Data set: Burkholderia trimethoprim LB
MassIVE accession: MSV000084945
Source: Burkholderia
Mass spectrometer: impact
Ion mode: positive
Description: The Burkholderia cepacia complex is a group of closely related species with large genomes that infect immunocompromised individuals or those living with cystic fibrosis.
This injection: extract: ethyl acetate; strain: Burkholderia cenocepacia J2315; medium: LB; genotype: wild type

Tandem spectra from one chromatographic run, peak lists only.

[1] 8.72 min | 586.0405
[586.0380,48]; [310.0426,233]; [294.0281,84]; [293.0338,148]; [292.0320,1000]; [282.0287,42]; [281.0347,88]; [280.0323,649]; [277.0077,179]; [265.0079,155]; [262.0396,61]; [249.0266,28]; [247.0528,70]; [246.0410,32]; [245.0359,96]

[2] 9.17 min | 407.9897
[406.0847,64]; [362.9886,95]; [361.9951,189]; [360.9924,1000]; [359.9859,86]; [345.9689,146]; [342.9815,79]; [327.9585,162]; [314.9875,70]; [313.9783,35]; [301.9973,236]; [301.9615,51]; [300.9660,66]; [299.9638,478]; [283.9865,180]; [282.0087,38]; [267.9914,95]; [257.9850,30]; [256.9952,45]; [255.9918,432]; [108.9934,33]; [106.9979,769]

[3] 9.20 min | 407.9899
[406.0854,33]; [362.9906,99]; [361.9967,163]; [360.9930,1000]; [359.9852,64]; [345.9688,161]; [342.9832,63]; [327.9586,134]; [314.9884,61]; [301.9972,181]; [301.9597,42]; [300.9680,48]; [299.9645,398]; [283.9872,143]; [267.9915,89]; [265.9765,30]; [256.9944,55]; [255.9920,353]; [240.9668,37]; [108.0005,33]; [106.9981,691]

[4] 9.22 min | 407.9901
[362.9904,114]; [361.9957,180]; [360.9923,1000]; [359.9856,57]; [345.9678,179]; [342.9831,84]; [327.9586,120]; [317.0161,59]; [314.9890,72]; [313.9795,40]; [301.9969,214]; [301.9592,54]; [300.9663,75]; [299.9635,468]; [283.9868,210]; [267.9911,90]; [265.9760,36]; [255.9915,362]; [106.9978,708]

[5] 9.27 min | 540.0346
[540.0319,241]; [497.0161,54]; [496.0210,27]; [282.0293,61]; [281.0335,99]; [280.0321,1000]; [267.0067,21]; [266.0121,25]; [265.0088,158]; [246.0459,27]; [242.0118,26]; [241.0162,27]; [240.0151,44]

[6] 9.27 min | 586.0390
[586.0374,74]; [310.0428,115]; [294.0298,65]; [293.0349,164]; [292.0322,1000]; [282.0278,34]; [281.0345,63]; [280.0322,589]; [277.0083,150]; [265.0089,128]; [262.0382,37]; [249.0265,39]; [247.0514,42]; [216.1235,79]

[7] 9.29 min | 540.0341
[540.0294,250]; [498.0159,27]; [497.0123,79]; [496.0170,54]; [282.0294,55]; [281.0336,118]; [280.0312,1000]; [266.0104,26]; [265.0077,134]; [261.0067,21]; [242.0108,47]; [241.0180,39]; [240.0145,86]

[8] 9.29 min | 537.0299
[537.0273,284]; [497.0141,159]; [496.0177,208]; [495.0163,1000]; [477.0092,57]; [449.0111,72]; [447.0154,89]; [280.0313,336]; [265.0090,80]; [264.0144,181]; [249.9982,97]; [242.0110,69]; [241.0170,113]; [240.0140,868]; [236.0194,96]; [223.0071,50]; [222.0030,292]

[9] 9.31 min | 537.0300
[537.0266,238]; [497.0126,127]; [496.0199,186]; [495.0171,1000]; [479.9938,35]; [449.0127,52]; [447.0132,52]; [310.0214,32]; [280.0322,125]; [265.0134,41]; [264.0154,136]; [254.0299,30]; [250.0001,104]; [242.0089,38]; [241.0174,96]; [240.0146,858]; [236.0200,55]; [225.9977,27]; [224.9915,35]; [222.0035,251]

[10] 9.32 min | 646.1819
[646.1790,678]; [357.0439,69]; [356.0406,293]; [341.0168,243]; [308.0383,58]; [292.1484,127]; [291.1451,1000]; [264.0471,60]; [261.0993,57]; [210.0543,55]; [123.0659,71]

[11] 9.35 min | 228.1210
[217.1142,1000]; [208.1086,440]; [158.0483,250]; [140.0381,298]

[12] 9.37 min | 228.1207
[217.1143,1000]; [208.1079,542]; [192.0893,119]; [158.0497,161]; [140.0387,293]

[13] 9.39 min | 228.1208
[217.1137,1000]; [208.1089,422]; [163.0178,164]; [158.0476,181]; [140.0388,262]

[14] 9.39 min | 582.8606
[582.8575,625]; [405.7419,31]; [405.2434,58]; [404.7396,227]; [404.2378,529]; [396.2358,107]; [395.7337,475]; [395.2324,1000]; [376.2588,75]

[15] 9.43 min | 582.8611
[582.8574,645]; [405.2416,59]; [404.7411,261]; [404.2385,494]; [396.7369,41]; [396.2346,136]; [395.7343,447]; [395.2335,1000]; [376.2585,81]

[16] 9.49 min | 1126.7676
[753.5163,23]; [752.5133,108]; [751.5099,235]; [394.2695,28]; [378.2648,23]; [377.2621,222]; [376.2589,1000]

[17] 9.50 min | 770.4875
[583.8622,62]; [583.3608,154]; [582.8591,217]; [405.2410,23]; [404.7402,73]; [404.2392,150]; [399.2449,172]; [398.2420,1000]; [396.2367,35]; [395.7347,138]; [395.2333,287]; [394.2894,91]; [393.2866,275]; [377.2633,125]; [376.2601,481]

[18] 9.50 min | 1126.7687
[753.5183,22]; [752.5161,96]; [751.5125,215]; [394.2712,28]; [378.2663,25]; [377.2633,226]; [376.2602,1000]

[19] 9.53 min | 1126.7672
[753.5208,29]; [752.5155,103]; [751.5134,240]; [394.2707,33]; [378.2669,27]; [377.2634,233]; [376.2603,1000]

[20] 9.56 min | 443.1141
[327.9756,57]; [263.0048,56]; [262.0095,109]; [261.0076,1000]; [245.9839,61]; [244.9766,60]; [227.0192,235]; [211.9960,138]; [199.0253,271]; [195.1133,352]; [167.1176,81]; [122.0958,49]

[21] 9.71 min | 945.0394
[475.0208,47]; [474.0250,72]; [473.0213,405]; [455.0144,45]; [427.0152,125]; [426.0206,189]; [425.0180,1000]; [408.0104,47]; [407.0075,190]; [381.0099,84]; [380.0156,136]; [379.0132,698]; [363.9898,37]; [216.0220,22]; [215.0193,351]; [189.0043,30]

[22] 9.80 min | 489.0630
[489.0612,598]; [471.0470,37]; [319.0127,190]; [301.0029,50]; [285.0258,111]; [273.0073,87]; [254.0283,43]; [240.0233,53]; [239.0203,303]; [238.0277,54]; [237.0233,53]; [225.0031,86]; [207.0112,153]; [206.0417,63]; [205.0370,240]; [193.0316,52]; [192.0243,98]; [191.0182,55]; [179.0161,123]; [145.0475,90]; [144.0445,1000]; [118.0656,45]

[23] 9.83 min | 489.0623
[489.0613,631]; [471.0486,61]; [319.0139,157]; [285.0262,93]; [273.0071,95]; [240.0231,72]; [239.0198,258]; [238.0300,70]; [225.0045,80]; [207.0112,85]; [205.0346,212]; [191.0164,81]; [179.0159,153]; [163.0205,51]; [145.0481,107]; [144.0444,1000]

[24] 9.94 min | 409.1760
[409.1760,1000]; [361.9866,75]; [360.9935,126]; [359.9860,189]; [327.9618,38]; [315.9915,33]; [314.9877,64]; [313.9805,91]; [301.9993,81]; [300.9682,33]; [299.9651,146]; [283.9903,31]; [282.0087,96]; [281.0004,48]; [267.9924,32]; [265.9766,38]; [256.9959,39]; [255.9932,215]; [222.0050,93]; [208.9965,34]; [108.9945,35]; [106.9986,537]

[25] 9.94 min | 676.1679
[291.9767,138]; [290.9834,135]; [289.9804,1000]

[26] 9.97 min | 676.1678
[291.9754,123]; [290.9821,124]; [289.9796,1000]

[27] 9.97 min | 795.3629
[795.3606,122]; [411.1815,32]; [410.1788,178]; [409.1749,1000]; [407.9897,30]; [360.9926,30]; [359.9864,44]; [291.1456,22]; [106.9981,100]

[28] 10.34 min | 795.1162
[795.1120,290]; [504.9739,59]; [410.9847,44]; [291.1468,34]; [290.9650,20]; [278.9438,132]; [277.9506,106]; [276.9478,1000]; [256.9762,37]; [229.0354,20]; [155.0704,21]

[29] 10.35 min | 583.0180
[583.0159,384]; [543.0046,127]; [542.0085,143]; [541.0058,453]; [286.0022,54]; [282.0262,142]; [255.9932,61]; [254.0305,276]; [242.0109,73]; [241.0185,135]; [240.0146,1000]; [164.9996,48]

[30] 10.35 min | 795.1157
[795.1141,257]; [504.9764,43]; [410.9841,40]; [394.9523,25]; [291.1461,42]; [278.9433,125]; [277.9507,111]; [276.9477,1000]; [256.9774,32]; [229.0336,26]; [155.0706,38]

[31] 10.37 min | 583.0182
[583.0137,318]; [543.0000,81]; [542.0052,109]; [541.0034,395]; [356.0074,47]; [282.0254,143]; [254.0296,220]; [242.0096,59]; [241.0172,131]; [240.0141,1000]

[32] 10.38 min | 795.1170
[795.1116,277]; [504.9747,39]; [431.1902,23]; [410.9858,41]; [291.1428,34]; [278.9435,126]; [277.9492,113]; [276.9474,1000]; [256.9762,20]; [241.1068,23]; [229.0338,21]; [155.0700,62]; [69.0332,30]

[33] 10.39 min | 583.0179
[583.0152,362]; [543.0010,85]; [542.0055,120]; [541.0043,413]; [525.9803,46]; [356.0082,40]; [282.0251,148]; [255.9906,32]; [255.0315,39]; [254.0301,222]; [242.0113,84]; [241.0166,110]; [240.0146,1000]; [221.0497,32]; [213.0051,32]; [164.9994,37]

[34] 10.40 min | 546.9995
[315.0035,66]; [304.9835,137]; [303.9898,120]; [302.9872,1000]; [287.9637,135]; [269.0175,416]; [261.0070,83]; [251.0061,140]; [223.0125,45]

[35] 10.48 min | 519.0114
[471.0070,94]; [452.9964,38]; [409.9761,86]; [331.0116,39]; [263.0025,97]; [262.0102,106]; [261.0073,1000]; [245.9825,114]; [227.0197,240]; [214.0120,34]; [211.9955,129]; [201.0204,26]; [200.0260,33]; [199.0249,266]; [158.1280,31]

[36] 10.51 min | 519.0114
[471.0054,115]; [425.0002,33]; [410.9801,27]; [409.9759,81]; [390.9752,24]; [378.0053,35]; [331.0145,33]; [263.0034,87]; [262.0094,117]; [261.0070,1000]; [245.9827,98]; [228.0219,26]; [227.0188,220]; [213.0027,42]; [211.9962,133]; [200.0264,28]; [199.0244,254]; [158.1279,29]; [141.1019,25]; [89.1076,26]

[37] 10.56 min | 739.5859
[372.3025,23]; [371.2993,213]; [370.2956,1000]; [353.2891,30]; [352.2856,134]; [334.2740,50]; [90.0549,405]

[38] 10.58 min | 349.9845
[304.9853,91]; [303.9915,122]; [302.9885,694]; [301.9801,161]; [292.9796,71]; [289.9598,54]; [288.9677,55]; [287.9644,433]; [277.9562,36]; [271.9335,36]; [245.9881,88]; [244.9948,119]; [243.9927,1000]; [236.0199,65]; [228.9685,128]; [108.9935,40]; [106.9981,503]; [90.0542,74]

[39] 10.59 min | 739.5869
[408.2426,53]; [372.3018,27]; [371.2991,214]; [370.2967,1000]; [353.2884,43]; [352.2854,161]; [334.2749,35]; [90.0551,438]; [72.0440,29]

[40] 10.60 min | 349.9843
[304.9853,119]; [303.9897,128]; [302.9884,707]; [301.9803,133]; [292.9802,26]; [289.9590,73]; [288.9671,70]; [287.9648,445]; [271.9306,36]; [245.9880,89]; [244.9942,99]; [243.9921,1000]; [236.0215,63]; [228.9686,131]; [108.9937,28]; [106.9983,511]; [90.0554,31]

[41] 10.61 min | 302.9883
[302.9875,648]; [287.9644,270]; [286.9582,90]; [273.9491,63]; [272.9384,51]; [271.9306,55]; [256.9990,57]; [253.9754,97]; [245.9884,117]; [244.9950,86]; [243.9925,1000]; [240.9685,66]; [236.0207,56]; [228.9686,127]

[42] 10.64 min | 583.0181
[583.0173,690]; [565.0045,50]; [543.0042,99]; [542.0090,149]; [541.0056,441]; [494.9974,57]; [479.9760,71]; [449.0070,72]; [448.0034,217]; [415.0234,60]; [356.0084,53]; [282.0257,138]; [255.9902,63]; [254.0313,372]; [242.0114,56]; [241.0179,119]; [240.0150,1000]; [221.0487,82]

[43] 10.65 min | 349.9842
[304.9837,67]; [303.9896,91]; [302.9878,537]; [301.9795,128]; [289.9611,47]; [288.9659,62]; [287.9640,414]; [271.9347,37]; [245.9870,121]; [244.9936,125]; [243.9919,1000]; [240.9698,33]; [236.0203,43]; [228.9689,89]; [108.9935,38]; [106.9983,492]

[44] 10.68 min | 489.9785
[258.9966,76]; [258.0026,116]; [256.9997,1000]; [241.9761,141]; [210.0024,33]; [119.0493,27]

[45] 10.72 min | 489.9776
[258.9963,89]; [258.0021,109]; [256.9995,1000]; [241.9758,117]

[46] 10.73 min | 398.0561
[263.0030,79]; [262.0094,114]; [261.0068,1000]; [245.9832,133]; [230.9597,25]; [227.0196,210]; [214.0107,33]; [213.0020,71]; [211.9957,204]; [200.0282,39]; [199.0243,327]; [184.0001,24]; [171.0295,50]; [123.0261,27]

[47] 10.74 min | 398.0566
[263.0024,92]; [262.0092,119]; [261.0062,1000]; [245.9828,148]; [230.9594,25]; [228.0218,24]; [227.0187,202]; [214.0103,46]; [213.0017,60]; [211.9953,227]; [200.0264,34]; [199.0238,329]; [171.0295,37]; [123.0256,25]

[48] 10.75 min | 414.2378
[414.2355,1000]; [396.2251,159]; [329.1690,85]; [320.0637,67]; [305.0401,90]; [119.0849,255]; [115.0860,83]

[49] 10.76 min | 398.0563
[263.0029,88]; [262.0092,128]; [261.0065,1000]; [245.9834,138]; [230.9600,23]; [228.0224,24]; [227.0189,218]; [214.0104,38]; [213.0017,60]; [211.9953,201]; [200.0269,33]; [199.0240,344]; [184.0010,21]; [171.0293,38]; [123.0258,27]

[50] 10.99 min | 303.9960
[303.9948,1000]; [288.9717,29]; [258.9960,64]; [258.0011,101]; [256.9992,664]; [255.9919,283]; [243.9726,44]; [242.9773,63]; [241.9759,473]; [240.9684,323]; [239.9601,90]; [224.0199,39]; [223.0120,45]; [212.9734,46]; [210.0028,70]; [208.9962,176]; [207.9887,103]; [195.9888,33]; [181.0009,97]; [179.9934,71]; [178.9856,28]; [176.0165,30]

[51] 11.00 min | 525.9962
[525.9931,1000]; [495.9474,158]; [479.9894,132]; [477.9914,143]; [210.0028,52]

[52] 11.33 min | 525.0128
[525.0086,205]; [484.9958,102]; [484.0006,116]; [482.9988,546]; [467.9741,52]; [434.9962,28]; [433.9876,33]; [389.0065,31]; [364.1291,35]; [298.0018,73]; [282.0254,32]; [255.9919,39]; [254.0300,137]; [243.9910,28]; [242.0113,58]; [241.0167,98]; [240.0144,1000]; [224.9909,41]; [221.0497,27]; [207.0349,25]; [165.0017,31]

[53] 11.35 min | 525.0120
[525.0100,227]; [484.9950,101]; [484.0011,141]; [482.9989,534]; [467.9768,50]; [434.9963,29]; [298.0032,84]; [282.9793,24]; [282.0248,35]; [255.9929,32]; [254.0298,120]; [242.0114,56]; [241.0175,107]; [240.0144,1000]; [224.9919,39]; [221.0504,30]

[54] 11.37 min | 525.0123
[525.0104,167]; [484.9970,87]; [484.0031,90]; [482.9992,365]; [467.9764,44]; [434.9937,33]; [433.9875,21]; [389.0104,22]; [298.0023,80]; [282.9802,23]; [282.0264,47]; [255.9913,37]; [254.0304,90]; [243.9913,22]; [242.0114,60]; [241.0184,123]; [240.0147,1000]; [224.9917,31]; [221.0513,28]; [165.0005,21]

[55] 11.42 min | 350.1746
[350.1724,398]; [302.9867,162]; [289.9785,190]; [256.1556,95]; [255.9937,83]; [138.0490,219]; [137.0555,73]; [136.0521,1000]; [125.1155,47]; [124.1119,452]; [123.1159,83]

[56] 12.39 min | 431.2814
[412.3065,646]; [390.2319,1000]; [90.0541,438]

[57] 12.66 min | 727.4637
[727.4581,1000]; [591.5290,20]

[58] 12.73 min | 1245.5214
[1245.5115,1000]; [155.0700,21]

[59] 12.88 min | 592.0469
[332.0435,38]; [263.0030,85]; [262.0089,130]; [261.0067,1000]; [245.9836,92]; [228.0213,35]; [227.0189,261]; [214.0103,29]; [213.0010,42]; [211.9953,89]; [200.0255,30]; [199.0244,295]

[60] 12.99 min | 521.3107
[521.3073,1000]; [136.9312,49]; [119.0489,101]; [105.0698,220]

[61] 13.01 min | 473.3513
[473.3464,215]; [377.2214,52]; [359.2108,166]; [323.2298,72]; [322.7278,324]; [322.2257,1000]; [303.1840,87]; [285.1754,116]; [267.1617,127]; [226.1320,35]; [223.0482,176]; [217.1272,153]; [149.0124,49]; [131.0010,159]; [121.0329,36]; [112.0280,221]; [95.0859,35]; [85.1007,57]; [81.0699,39]; [71.0855,35]

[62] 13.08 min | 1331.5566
[1331.5526,1000]; [155.0703,12]

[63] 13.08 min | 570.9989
[570.9979,342]; [530.9842,85]; [529.9877,131]; [528.9867,348]; [498.9398,54]; [479.9745,40]; [343.9886,46]; [328.9690,44]; [282.0247,107]; [254.0303,183]; [242.0132,44]; [241.0186,86]; [240.0148,1000]
